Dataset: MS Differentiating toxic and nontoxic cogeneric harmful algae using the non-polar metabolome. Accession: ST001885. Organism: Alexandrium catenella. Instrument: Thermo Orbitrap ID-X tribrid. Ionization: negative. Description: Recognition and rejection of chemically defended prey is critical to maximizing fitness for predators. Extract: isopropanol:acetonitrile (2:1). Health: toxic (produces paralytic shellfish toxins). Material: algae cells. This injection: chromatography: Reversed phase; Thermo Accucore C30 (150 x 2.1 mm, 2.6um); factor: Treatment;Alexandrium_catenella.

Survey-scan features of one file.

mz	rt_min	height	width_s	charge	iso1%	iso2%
359.222	1.28	1.5e5	13	-	-	-
1115.715	1.28	1.3e5	5	-	-	-
200.859	1.29	1.4e5	30	-	-	-
551.255	1.30	1.5e5	7	1	35	-
849.308	1.30	1.4e5	8	1	38	-
760.219	1.30	1.1e5	12	1	36	-
170.833	1.31	3.8e5	5	-	-	-
518.968	1.31	2.2e5	7	-	-	-
1393.701	1.31	1.7e5	7	1	76	36
939.499	1.31	1.4e5	4	-	-	-
504.319	1.31	1.1e5	4	-	-	-
787.337	1.32	5.6e5	8	1	31	-
833.328	1.32	2.7e5	7	-	-	-
674.347	1.32	1.8e5	8	1	27	-
736.340	1.32	1.3e5	6	1	36	-
379.195	1.32	1.1e5	11	-	-	-
855.312	1.32	1.0e5	6	-	-	-
554.333	1.33	1.7e5	9	1	44	-
971.505	1.34	4.3e5	7	1	68	16
775.431	1.34	1.9e5	4	1	33	-
239.068	1.36	3.0e5	9	1	14	-
672.114	1.36	2.4e5	6	-	-	-
1229.633	1.36	2.2e5	4	1	57	-
327.254	1.36	1.8e5	7	-	-	-
811.350	1.36	1.2e5	6	-	-	-
373.202	1.37	1.7e5	10	-	-	-
627.211	1.37	1.5e5	8	-	-	-
273.187	1.37	1.4e5	9	-	-	-
369.264	1.37	1.1e5	18	-	-	-
671.263	1.37	2.1e5	5	1	22	-
413.182	1.37	1.5e5	9	-	-	-
1067.571	1.38	2.1e5	6	-	-	-
528.258	1.38	1.8e5	10	-	-	-
493.227	1.38	1.7e5	6	-	-	-
833.403	1.38	1.2e5	7	1	55	-
573.274	1.39	2.0e5	8	-	-	-
658.204	1.39	1.2e5	7	-	-	-
652.297	1.39	1.2e5	8	-	-	-
670.117	1.40	4.2e5	2	-	-	-
1019.559	1.40	1.7e5	7	-	-	-
667.264	1.40	1.7e5	8	1	39	-
634.140	1.40	1.2e5	8	-	-	-
674.111	1.40	1.0e5	8	-	-	-
325.238	1.42	1.6e5	12	-	-	-
535.273	1.42	1.2e5	4	-	-	-
253.093	1.42	1.2e5	7	-	-	-
685.239	1.42	1.1e5	8	1	49	-
1055.536	1.43	2.1e5	7	1	63	-
819.457	1.43	1.6e5	4	1	45	-
455.014	1.43	1.5e5	2	-	-	-
646.346	1.43	1.5e5	10	-	-	-
1020.562	1.43	1.2e5	7	1	40	-
293.213	1.43	1.0e5	9	-	-	-
610.287	1.43	9.7e4	7	-	-	-
1016.617	1.44	3.5e5	8	1	65	-
173.436	1.44	1.4e5	9	-	-	-
339.254	1.44	9.5e4	16	-	-	-
310.178	1.45	1.6e5	8	-	-	-
279.164	1.45	1.5e5	9	-	-	-
479.266	1.45	1.3e5	10	-	-	-
327.191	1.45	1.2e5	6	-	-	-
1051.707	1.46	4.2e5	5	1	56	42
195.811	1.46	3.4e5	3	-	-	-
721.364	1.46	2.2e5	2	-	-	-
1363.883	1.46	1.1e5	4	1	85	61
645.343	1.47	2.6e5	9	-	-	-
558.327	1.48	1.7e5	9	-	-	-
548.273	1.48	1.7e5	7	-	-	-
201.802	1.48	1.4e5	5	-	-	-
160.842	1.48	1.3e5	3	-	-	-
635.214	1.48	1.2e5	6	-	-	-
568.963	1.48	1.1e5	5	-	-	-
162.839	1.48	1.0e5	3	-	-	-
440.998	1.48	1.0e5	10	-	-	-
341.179	1.48	1.0e5	7	-	-	-
321.814	1.48	9.5e4	6	-	-	-
323.169	1.49	2.6e5	14	-	-	-
1011.536	1.49	2.0e5	7	1	62	-
464.220	1.49	1.3e5	11	-	-	-
341.269	1.49	1.1e5	13	-	-	-
699.360	1.49	1.1e5	7	1	71	-
379.156	1.49	1.4e5	9	-	-	-
813.353	1.49	1.1e5	8	1	59	-
233.155	1.50	1.5e5	7	-	-	-
508.314	1.50	1.3e5	6	-	-	-
580.349	1.51	5.3e5	8	1	36	-
511.292	1.51	2.1e5	8	1	37	-
721.365	1.51	2.1e5	5	-	-	-
1206.702	1.51	1.7e5	4	1	87	35
671.199	1.51	1.6e5	11	-	-	-
735.336	1.51	1.5e5	10	-	-	-
574.286	1.52	1.5e5	8	1	44	-
551.195	1.52	1.1e5	4	-	-	-
1020.638	1.52	9.6e4	4	-	-	-
623.344	1.53	1.7e5	7	-	-	-
479.212	1.53	1.3e5	11	-	-	-
702.441	1.53	1.2e5	4	-	-	-
837.483	1.53	1.2e5	7	-	-	-
291.161	1.53	1.0e5	7	-	-	-
1233.839	1.53	1.0e5	6	1	95	-
547.269	1.54	6.2e5	7	-	-	-
671.274	1.54	4.9e5	7	1	35	-
671.349	1.54	4.9e5	7	1	34	-
688.425	1.54	3.9e5	6	1	50	14
536.233	1.54	2.8e5	7	1	35	-
376.249	1.54	2.5e5	7	1	27	-
312.168	1.54	2.4e5	9	-	-	-
314.168	1.54	2.3e5	9	-	-	-
549.266	1.54	2.1e5	7	-	-	-
315.254	1.54	1.3e5	8	-	-	-
751.406	1.54	1.0e5	25	-	-	-
490.243	1.55	6.1e5	5	1	26	-
412.226	1.55	2.4e5	6	1	25	50
556.348	1.55	2.0e5	7	-	-	-
786.520	1.55	1.6e5	9	-	-	-
643.289	1.55	1.4e5	7	-	-	-
1018.632	1.56	4.0e5	6	1	59	-
401.254	1.56	1.4e5	7	-	-	-
496.306	1.57	4.9e5	7	1	30	34
359.222	1.57	1.5e5	11	1	30	-
872.535	1.57	1.4e5	6	1	51	-
481.258	1.57	1.3e5	8	-	-	-
413.270	1.58	2.7e5	4	1	20	-
636.291	1.58	1.2e5	8	-	-	-
1429.004	1.58	9.5e4	4	-	-	-
574.320	1.59	4.5e5	8	1	25	-
620.313	1.59	1.3e5	7	-	-	-
405.228	1.59	1.3e5	7	-	-	-
383.280	1.59	1.2e5	12	-	-	-
271.228	1.59	1.2e5	9	-	-	-
343.227	1.60	5.3e5	10	-	-	-
560.343	1.60	1.1e5	8	1	36	-
353.200	1.61	5.0e5	8	1	19	-
463.217	1.61	4.5e5	11	-	-	-
1067.701	1.61	3.2e5	7	1	70	24
1051.707	1.63	2.4e5	5	1	63	-
344.231	1.63	1.4e5	7	-	-	-
477.271	1.63	1.2e5	8	-	-	-
421.227	1.64	4.8e5	9	1	23	-
341.212	1.64	1.8e5	8	1	32	-
771.381	1.64	1.7e5	8	-	-	-
383.223	1.64	9.8e4	9	-	-	-
337.184	1.65	1.6e5	14	-	-	-
226.995	1.65	1.1e5	20	-	-	-
883.434	1.65	1.0e5	3	-	-	-
534.283	1.65	1.0e5	7	-	-	-
213.015	1.65	9.4e4	12	-	-	-
707.344	1.66	3.9e5	8	1	51	-
355.285	1.66	2.8e5	13	-	-	-
546.331	1.66	1.2e5	4	-	-	-
618.960	1.67	2.0e5	5	-	-	-
861.410	1.67	1.4e5	27	1	57	-
566.354	1.68	4.1e5	4	1	21	-
466.295	1.68	2.2e5	7	-	-	-
249.150	1.68	2.1e5	7	-	-	-
397.227	1.69	3.0e5	7	1	32	-
675.355	1.69	2.5e5	9	1	26	-
736.323	1.69	1.6e5	8	1	30	-
173.435	1.69	1.6e5	9	-	-	-
578.248	1.69	1.5e5	6	1	31	-
433.215	1.69	1.1e5	7	-	-	-
371.280	1.69	1.0e5	8	-	-	-
377.266	1.69	9.7e4	4	-	-	-
505.011	1.69	9.6e4	27	-	-	-
397.238	1.70	2.6e5	7	1	38	-
464.256	1.70	1.8e5	6	1	31	-
411.254	1.70	1.7e5	7	1	37	-
788.975	1.70	1.4e5	4	-	-	-
353.269	1.70	1.2e5	19	-	-	-
469.030	1.70	9.7e4	27	-	-	-
612.330	1.71	2.8e5	7	1	40	-
1729.099	1.71	1.7e5	3	1	93	66
537.308	1.71	1.5e5	7	-	-	-
501.287	1.71	1.2e5	7	-	-	-
575.280	1.71	1.0e5	8	-	-	-
709.288	1.71	9.9e4	4	-	-	-
1144.680	1.73	5.9e5	6	1	65	30
357.207	1.73	2.1e5	7	-	-	-
1235.720	1.73	1.4e5	7	1	89	-
854.546	1.73	9.9e4	3	-	-	-
562.253	1.73	5.7e5	7	1	31	-
1447.918	1.73	2.3e5	4	1	79	33
441.253	1.73	1.9e5	7	-	-	-
720.344	1.73	1.9e5	8	-	-	-
341.004	1.73	1.5e5	53	-	-	-
774.452	1.73	1.4e5	4	-	-	-
673.414	1.73	1.2e5	5	-	-	-
754.295	1.73	1.0e5	7	-	-	-
506.304	1.73	9.7e4	6	-	-	-
573.283	1.74	3.4e5	8	1	36	-
369.301	1.74	2.3e5	7	1	22	-
485.280	1.74	1.0e5	4	-	-	-
411.312	1.74	1.0e5	32	-	-	-
711.267	1.75	3.4e5	8	1	40	-
559.312	1.75	3.3e5	6	1	19	-
234.150	1.75	3.2e5	5	-	-	-
863.499	1.75	3.0e5	7	1	62	26
651.376	1.75	2.5e5	5	-	-	-
697.289	1.75	1.9e5	4	1	31	-
423.007	1.75	1.3e5	56	-	-	-
